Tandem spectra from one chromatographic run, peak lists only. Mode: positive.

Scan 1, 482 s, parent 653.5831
-----
653.577 / 1.00
356.294 / 0.01
355.281 / 0.04
354.261 / 0.05
353.271 / 0.01
155.101 / 0.03
102.127 / 0.01
88.111 / 0.06
59.062 / 0.17
-----

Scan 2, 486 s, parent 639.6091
-----
622.547 / 0.10
604.538 / 1.00
342.306 / 0.07
341.300 / 0.04
340.292 / 0.45
339.289 / 0.38
338.276 / 0.05
337.273 / 0.05
-----

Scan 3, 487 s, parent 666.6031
-----
666.598 / 1.00
649.627 / 0.02
649.591 / 0.02
649.563 / 0.04
649.541 / 0.05
631.548 / 0.12
631.514 / 0.01
617.571 / 0.01
551.509 / 0.01
551.488 / 0.02
345.308 / 0.01
344.303 / 0.01
343.324 / 0.03
343.306 / 0.08
342.319 / 0.01
342.304 / 0.03
341.297 / 0.02
327.246 / 0.01
311.295 / 0.02
301.147 / 0.01
271.232 / 0.01
204.181 / 0.01
188.149 / 0.01
88.120 / 0.01
-----

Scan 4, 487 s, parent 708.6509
-----
708.661 / 0.25
706.371 / 0.03
691.473 / 0.13
673.552 / 0.03
667.538 / 0.06
667.514 / 0.09
663.464 / 0.15
593.581 / 0.06
593.528 / 0.12
559.368 / 0.11
551.312 / 0.06
268.259 / 0.08
207.048 / 0.03
88.113 / 1.00
-----

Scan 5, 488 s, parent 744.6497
-----
744.647 / 1.00
742.234 / 0.03
727.515 / 0.02
727.500 / 0.01
724.564 / 0.03
709.514 / 0.02
695.566 / 0.01
691.517 / 0.01
684.498 / 0.07
643.583 / 0.01
643.559 / 0.01
643.522 / 0.09
629.561 / 0.06
629.519 / 0.01
603.568 / 0.04
603.532 / 0.16
525.479 / 0.01
469.350 / 0.01
430.338 / 0.04
428.320 / 0.06
400.212 / 0.01
399.223 / 0.02
344.200 / 0.04
343.208 / 0.01
343.193 / 0.04
184.073 / 0.06
100.113 / 0.18
83.088 / 0.03
-----

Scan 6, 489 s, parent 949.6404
-----
949.643 / 1.00
932.618 / 0.16
932.574 / 0.02
913.677 / 0.04
889.689 / 0.01
889.655 / 0.05
889.618 / 0.14
876.556 / 0.13
876.508 / 0.02
864.729 / 0.02
839.664 / 0.01
838.689 / 0.03
837.685 / 0.08
820.491 / 0.09
820.452 / 0.05
815.714 / 0.02
778.604 / 0.02
764.426 / 0.05
714.461 / 0.01
714.432 / 0.01
654.626 / 0.01
602.324 / 0.01
367.262 / 0.02
311.202 / 0.05
255.133 / 0.08
219.173 / 0.25
199.074 / 0.04
184.067 / 0.01
-----

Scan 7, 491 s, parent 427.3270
-----
427.323 / 1.00
418.349 / 0.08
418.334 / 0.05
418.317 / 0.27
367.035 / 0.05
344.983 / 0.02
323.024 / 0.02
315.265 / 0.04
295.214 / 0.02
295.199 / 0.02
264.264 / 0.18
185.122 / 0.02
162.952 / 0.03
162.943 / 0.12
118.918 / 0.13
95.090 / 0.02
86.104 / 0.07
-----

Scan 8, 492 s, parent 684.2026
-----
684.203 / 1.00
682.020 / 0.01
616.168 / 0.01
445.117 / 0.01
429.125 / 0.03
429.084 / 0.20
400.985 / 0.02
355.073 / 0.12
341.018 / 0.20
324.976 / 0.01
295.101 / 0.02
281.049 / 0.04
266.994 / 0.01
223.065 / 0.01
221.083 / 0.05
207.033 / 0.02
147.069 / 0.03
-----

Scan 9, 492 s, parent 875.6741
-----
875.672 / 1.00
838.673 / 0.02
837.701 / 0.07
821.791 / 0.03
816.615 / 0.03
816.583 / 0.03
816.558 / 0.02
816.136 / 0.10
815.584 / 0.18
815.473 / 0.01
813.718 / 0.06
690.646 / 0.43
689.635 / 0.06
689.604 / 0.04
553.470 / 0.05
-----

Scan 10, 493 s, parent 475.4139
-----
475.417 / 0.58
419.353 / 1.00
419.237 / 0.04
363.172 / 0.06
205.119 / 0.09
167.070 / 0.36
163.111 / 0.22
149.059 / 0.95
121.065 / 0.06
107.049 / 0.92
57.073 / 0.03
-----

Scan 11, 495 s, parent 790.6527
-----
790.647 / 1.00
773.668 / 0.01
773.632 / 0.02
773.596 / 0.02
755.599 / 0.01
754.528 / 0.01
731.516 / 0.03
730.573 / 0.01
730.512 / 0.01
730.452 / 0.04
730.416 / 0.02
721.441 / 0.01
697.332 / 0.01
605.554 / 0.23
601.523 / 0.16
575.542 / 0.01
575.504 / 0.04
519.423 / 0.01
517.410 / 0.02
517.385 / 0.09
493.428 / 0.01
493.388 / 0.20
491.371 / 0.19
478.191 / 0.01
467.374 / 0.02
339.288 / 0.01
184.075 / 0.03
181.125 / 0.01
-----

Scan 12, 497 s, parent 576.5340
-----
576.533 / 1.00
559.426 / 0.07
559.397 / 0.15
447.255 / 0.06
233.186 / 0.04
121.059 / 0.02
102.129 / 0.06
89.059 / 0.03
-----

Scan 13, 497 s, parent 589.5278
-----
589.529 / 1.00
59.063 / 0.21
-----

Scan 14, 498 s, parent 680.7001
-----
680.703 / 0.17
663.453 / 1.00
607.391 / 0.30
551.335 / 0.18
495.267 / 0.22
439.205 / 0.07
88.112 / 0.05
-----

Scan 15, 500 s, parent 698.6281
-----
698.628 / 1.00
681.479 / 0.03
680.661 / 0.02
680.650 / 0.02
680.625 / 0.02
663.626 / 0.01
663.471 / 0.02
639.167 / 0.03
639.148 / 0.03
638.195 / 0.01
638.162 / 0.10
633.533 / 0.02
621.428 / 0.02
600.484 / 0.01
595.182 / 0.02
594.165 / 0.06
591.398 / 0.02
591.368 / 0.04
581.542 / 0.05
579.535 / 0.01
521.141 / 0.02
521.119 / 0.01
425.334 / 0.02
413.274 / 0.02
369.348 / 0.02
309.036 / 0.02
282.281 / 0.03
88.113 / 0.17
-----

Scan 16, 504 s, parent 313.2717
-----
313.274 / 0.98
239.065 / 0.03
205.086 / 0.24
149.022 / 1.00
91.055 / 0.78
57.072 / 0.03
-----

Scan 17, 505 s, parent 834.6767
-----
834.676 / 1.00
832.078 / 0.01
816.644 / 0.01
774.588 / 0.01
774.510 / 0.01
693.630 / 0.01
649.510 / 0.01
627.554 / 0.01
619.516 / 0.01
474.371 / 0.02
387.306 / 0.01
387.283 / 0.01
361.267 / 0.01
184.071 / 0.01
-----

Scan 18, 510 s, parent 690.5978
-----
690.602 / 1.00
673.578 / 0.52
673.517 / 0.05
655.566 / 0.59
589.465 / 0.02
575.502 / 0.12
389.307 / 0.18
341.305 / 0.34
315.272 / 0.09
297.259 / 0.05
297.249 / 0.02
217.192 / 0.02
-----

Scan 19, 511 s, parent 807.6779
-----
772.656 / 0.12
772.634 / 0.09
747.644 / 0.12
747.609 / 1.00
747.585 / 0.84
747.545 / 0.53
747.517 / 0.35
747.486 / 0.24
747.432 / 0.09
746.590 / 0.12
745.897 / 0.09
744.464 / 0.15
744.443 / 0.21
722.487 / 0.17
696.312 / 0.26
687.530 / 0.17
682.337 / 0.08
670.617 / 0.22
670.597 / 0.11
646.564 / 0.38
645.557 / 0.22
488.303 / 0.21
431.336 / 0.42
430.336 / 0.25
416.272 / 0.11
415.274 / 0.09
184.067 / 0.12
59.061 / 0.21
-----

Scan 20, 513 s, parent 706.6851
-----
706.680 / 1.00
689.586 / 0.07
671.625 / 0.01
671.582 / 0.01
630.630 / 0.02
630.603 / 0.01
629.553 / 0.03
629.525 / 0.03
586.769 / 0.03
506.754 / 0.02
489.403 / 0.02
409.327 / 0.03
308.297 / 0.01
184.077 / 0.01
59.062 / 0.08
-----

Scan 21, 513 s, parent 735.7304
-----
735.737 / 1.00
675.729 / 0.06
655.759 / 0.05
648.618 / 0.08
639.181 / 0.01
630.625 / 0.13
630.595 / 0.03
613.838 / 0.02
264.262 / 0.03
88.113 / 0.18
-----

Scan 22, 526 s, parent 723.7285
-----
723.737 / 1.00
706.506 / 0.38
706.486 / 0.06
706.463 / 0.05
705.677 / 0.07
663.458 / 0.39
663.427 / 0.07
618.636 / 0.31
618.587 / 0.05
608.596 / 0.03
608.561 / 0.22
607.380 / 0.17
603.522 / 0.14
580.356 / 0.03
551.337 / 0.15
369.360 / 0.01
137.135 / 0.02
88.113 / 0.31
59.061 / 0.03
-----

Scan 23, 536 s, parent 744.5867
-----
744.583 / 0.33
727.564 / 0.03
609.189 / 0.11
603.532 / 0.05
600.506 / 0.16
599.503 / 1.00
591.177 / 0.08
455.189 / 0.03
337.275 / 0.03
272.923 / 0.19
216.896 / 0.04
197.080 / 0.04
184.073 / 0.04
-----

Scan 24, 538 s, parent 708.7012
-----
708.696 / 1.00
691.575 / 0.02
690.672 / 0.01
673.604 / 0.02
663.448 / 0.01
632.636 / 0.03
631.533 / 0.02
603.531 / 0.27
575.498 / 0.11
547.470 / 0.02
521.452 / 0.04
493.428 / 0.02
491.421 / 0.02
465.398 / 0.02
463.380 / 0.02
437.375 / 0.02
435.346 / 0.09
411.346 / 0.12
409.330 / 0.40
265.256 / 0.02
59.063 / 0.09
-----

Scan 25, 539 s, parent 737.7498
-----
737.751 / 1.00
720.588 / 0.08
720.518 / 0.05
719.638 / 0.01
702.622 / 0.01
702.578 / 0.29
686.551 / 0.01
684.575 / 0.04
684.564 / 0.05
650.651 / 0.01
650.630 / 0.05
638.622 / 0.02
632.634 / 0.14
614.626 / 0.02
600.506 / 0.04
579.534 / 0.05
579.506 / 0.03
434.260 / 0.01
432.283 / 0.10
431.298 / 0.01
431.274 / 0.04
264.265 / 0.02
263.271 / 0.01
180.000 / 0.03
179.001 / 0.08
88.114 / 0.22
59.063 / 0.01
-----

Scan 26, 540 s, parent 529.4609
-----
529.462 / 1.00
487.450 / 0.11
473.405 / 0.01
417.339 / 0.02
259.168 / 0.01
235.169 / 0.12
233.193 / 0.01
219.172 / 0.09
217.159 / 0.01
203.104 / 0.02
179.105 / 0.01
167.069 / 0.01
165.055 / 0.01
163.111 / 0.01
161.095 / 0.02
149.057 / 0.01
71.087 / 0.01
57.072 / 0.01
-----

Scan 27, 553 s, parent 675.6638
-----
675.666 / 0.22
658.637 / 0.04
640.629 / 1.00
360.353 / 0.64
-----

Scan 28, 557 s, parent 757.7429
-----
757.741 / 1.00
697.588 / 0.17
398.295 / 0.01
338.244 / 0.06
337.241 / 0.07
100.112 / 0.27
83.087 / 0.02
-----

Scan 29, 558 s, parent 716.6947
-----
716.688 / 1.00
714.412 / 0.01
616.154 / 0.01
601.523 / 0.01
601.508 / 0.02
59.063 / 0.21
-----

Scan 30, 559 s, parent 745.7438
-----
745.737 / 1.00
685.622 / 0.04
630.575 / 0.06
184.085 / 0.03
88.114 / 0.83
88.079 / 0.05
-----

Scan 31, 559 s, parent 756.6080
-----
756.605 / 1.00
696.582 / 0.31
633.541 / 0.02
397.293 / 0.03
337.241 / 0.20
-----

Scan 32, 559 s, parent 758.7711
-----
756.174 / 0.10
698.598 / 0.16
698.579 / 0.16
338.242 / 0.04
337.241 / 0.12
282.051 / 0.08
184.072 / 1.00
124.998 / 0.10
101.117 / 0.17
100.112 / 0.89
83.088 / 0.08
-----

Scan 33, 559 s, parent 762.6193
-----
745.639 / 0.06
680.617 / 1.00
575.498 / 0.03
573.487 / 0.11
547.465 / 0.06
545.457 / 0.14
519.440 / 0.10
517.429 / 0.05
491.410 / 0.13
489.396 / 0.05
467.407 / 0.04
465.389 / 0.28
463.377 / 0.07
-----

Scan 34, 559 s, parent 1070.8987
-----
1070.892 / 0.77
680.621 / 1.00
663.464 / 0.03
413.267 / 0.93
-----

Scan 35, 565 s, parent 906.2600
-----
906.258 / 1.00
889.246 / 0.01
651.147 / 0.01
577.130 / 0.01
503.108 / 0.02
429.087 / 0.17
415.037 / 0.01
400.985 / 0.01
369.120 / 0.01
355.069 / 0.11
341.017 / 0.05
295.103 / 0.01
281.051 / 0.04
267.000 / 0.01
221.083 / 0.03
207.032 / 0.01
147.064 / 0.01
-----

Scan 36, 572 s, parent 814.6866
-----
814.689 / 1.00
797.658 / 0.12
779.642 / 0.01
629.541 / 0.01
625.518 / 0.01
601.510 / 0.01
599.504 / 0.13
597.487 / 0.05
575.502 / 0.01
573.483 / 0.02
571.474 / 0.01
569.451 / 0.02
547.468 / 0.02
545.450 / 0.02
543.436 / 0.01
541.431 / 0.01
521.450 / 0.01
519.441 / 0.06
517.427 / 0.12
515.413 / 0.02
493.420 / 0.01
491.413 / 0.01
467.412 / 0.01
465.396 / 0.01
261.223 / 0.01
198.084 / 0.02
197.080 / 0.03
149.132 / 0.01
-----

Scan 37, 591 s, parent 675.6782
-----
675.672 / 0.14
658.651 / 1.00
640.631 / 0.20
616.177 / 0.63
557.176 / 0.03
360.353 / 0.04
338.341 / 0.38
321.315 / 0.07
-----

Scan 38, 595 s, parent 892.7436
-----
892.744 / 1.00
875.785 / 0.02
875.723 / 0.06
857.708 / 0.11
827.669 / 0.08
823.678 / 0.05
815.637 / 0.02
649.501 / 0.02
647.507 / 0.02
625.517 / 0.03
623.501 / 0.03
621.495 / 0.02
619.527 / 0.03
619.479 / 0.02
603.536 / 0.10
601.518 / 0.04
595.476 / 0.02
593.512 / 0.04
591.497 / 0.02
577.518 / 0.15
575.498 / 0.05
575.387 / 0.03
571.472 / 0.02
549.485 / 0.01
547.474 / 0.13
339.289 / 0.03
323.092 / 0.01
311.235 / 0.01
-----

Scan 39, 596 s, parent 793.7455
-----
791.187 / 0.03
776.685 / 0.09
604.535 / 0.14
578.521 / 0.47
577.520 / 0.15
576.505 / 0.98
575.502 / 0.35
550.489 / 0.23
549.491 / 0.09
548.476 / 0.59
547.468 / 0.29
524.474 / 0.17
523.471 / 0.08
522.458 / 0.27
521.455 / 0.14
520.444 / 1.00
519.439 / 0.53
496.443 / 1.00
495.440 / 0.57
494.428 / 0.38
493.424 / 0.22
492.411 / 0.07
491.407 / 0.05
263.235 / 0.04
-----

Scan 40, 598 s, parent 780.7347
-----
763.666 / 0.03
745.614 / 0.04
591.540 / 0.05
577.520 / 0.29
563.505 / 0.86
549.486 / 0.39
537.488 / 0.29
535.471 / 0.81
523.475 / 0.12
521.455 / 0.89
509.455 / 0.58
507.440 / 0.87
495.440 / 0.39
493.427 / 0.14
481.424 / 1.00
-----

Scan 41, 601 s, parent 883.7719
-----
866.701 / 1.00
848.697 / 0.09
784.621 / 0.04
674.510 / 0.03
588.502 / 0.05
587.503 / 0.04
586.489 / 0.05
562.489 / 0.07
561.484 / 0.05
537.378 / 0.04
252.131 / 0.03
238.112 / 0.05
237.108 / 0.06
217.190 / 0.03
203.178 / 0.03
199.086 / 0.15
198.083 / 0.36
197.080 / 0.69
189.163 / 0.05
177.164 / 0.03
163.147 / 0.03
149.133 / 0.05
121.102 / 0.03
-----

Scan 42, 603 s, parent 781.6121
-----
781.616 / 1.00
763.787 / 0.09
749.578 / 0.03
746.629 / 0.06
598.504 / 0.06
571.508 / 0.03
565.509 / 0.03
564.513 / 0.06
552.507 / 0.41
551.502 / 0.21
538.497 / 0.03
537.493 / 0.04
536.486 / 0.05
536.464 / 0.05
524.474 / 0.15
523.487 / 0.05
523.467 / 0.13
510.467 / 0.03
508.465 / 0.05
508.440 / 0.17
508.419 / 0.03
507.443 / 0.16
507.420 / 0.04
495.441 / 0.10
482.424 / 0.05
467.403 / 0.05
313.270 / 0.03
197.083 / 0.19
-----

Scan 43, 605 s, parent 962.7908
-----
945.794 / 0.46
945.675 / 0.04
927.800 / 0.15
927.775 / 0.10
909.746 / 0.13
904.756 / 0.05
904.721 / 0.12
904.701 / 0.04
902.772 / 0.17
902.728 / 0.55
902.676 / 0.16
877.716 / 1.00
800.695 / 0.05
800.658 / 0.10
774.647 / 0.05
600.505 / 0.10
597.509 / 0.06
59.067 / 0.03
-----

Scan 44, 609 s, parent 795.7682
-----
778.700 / 0.05
606.555 / 0.04
578.524 / 0.66
577.520 / 0.24
552.507 / 0.21
551.502 / 0.10
550.492 / 0.66
549.488 / 0.30
524.476 / 0.40
523.470 / 0.21
522.460 / 1.00
521.456 / 0.50
496.445 / 0.70
495.442 / 0.41
494.427 / 0.09
493.426 / 0.05
-----

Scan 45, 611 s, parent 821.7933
-----
819.118 / 0.04
804.713 / 0.07
604.539 / 0.19
603.532 / 0.06
578.522 / 0.19
577.520 / 0.07
576.507 / 0.95
575.504 / 0.41
552.506 / 0.10
551.499 / 0.05
550.491 / 0.24
549.485 / 0.12
548.476 / 1.00
547.472 / 0.51
524.476 / 0.96
523.473 / 0.55
522.460 / 0.34
521.456 / 0.20
520.443 / 0.12
519.438 / 0.06
263.235 / 0.04
-----

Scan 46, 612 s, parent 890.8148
-----
890.808 / 1.00
887.880 / 0.01
873.740 / 0.02
617.516 / 0.02
603.525 / 0.02
579.554 / 0.01
579.530 / 0.03
578.520 / 0.01
577.512 / 0.02
100.113 / 0.01
88.113 / 0.18
-----

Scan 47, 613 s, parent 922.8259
-----
919.839 / 0.06
905.757 / 1.00
887.753 / 0.07
651.535 / 0.12
649.518 / 0.87
627.532 / 0.08
625.518 / 0.98
623.504 / 0.39
601.518 / 0.93
599.502 / 0.09
575.503 / 0.86
573.487 / 0.09
339.286 / 0.07
337.273 / 0.08
313.255 / 0.20
295.241 / 0.05
287.236 / 0.06
269.225 / 0.05
203.178 / 0.04
201.163 / 0.04
-----

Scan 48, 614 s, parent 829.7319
-----
829.729 / 1.00
812.706 / 0.01
811.711 / 0.10
617.500 / 0.01
603.540 / 0.01
601.514 / 0.05
591.518 / 0.01
591.484 / 0.01
575.517 / 0.01
573.548 / 0.01
573.491 / 0.17
570.471 / 0.02
551.503 / 0.12
549.487 / 0.02
547.467 / 0.01
545.469 / 0.03
527.482 / 0.01
523.472 / 0.01
517.465 / 0.01
499.453 / 0.03
482.478 / 0.01
481.456 / 0.01
317.247 / 0.02
313.275 / 0.01
261.223 / 0.04
243.207 / 0.01
239.234 / 0.01
-----

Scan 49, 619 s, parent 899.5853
-----
896.912 / 0.06
882.763 / 0.86
864.750 / 0.11
654.552 / 0.03
628.537 / 0.06
626.523 / 0.19
625.519 / 0.09
604.538 / 0.35
603.535 / 0.18
602.522 / 1.00
601.519 / 0.57
600.507 / 0.89
599.504 / 0.51
598.491 / 0.12
597.488 / 0.06
578.520 / 0.04
576.506 / 0.14
575.503 / 0.09
550.491 / 0.06
549.486 / 0.04
339.287 / 0.03
261.221 / 0.03
-----

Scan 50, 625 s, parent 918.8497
-----
918.846 / 0.57
615.896 / 0.05
614.895 / 0.90
613.890 / 1.00
612.882 / 0.08
88.113 / 0.15
-----

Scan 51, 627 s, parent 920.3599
-----
920.354 / 1.00
616.897 / 0.03
615.898 / 0.61
614.895 / 0.54
613.892 / 0.21
-----

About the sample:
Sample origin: Homo sapiens
Material: plasma
Study: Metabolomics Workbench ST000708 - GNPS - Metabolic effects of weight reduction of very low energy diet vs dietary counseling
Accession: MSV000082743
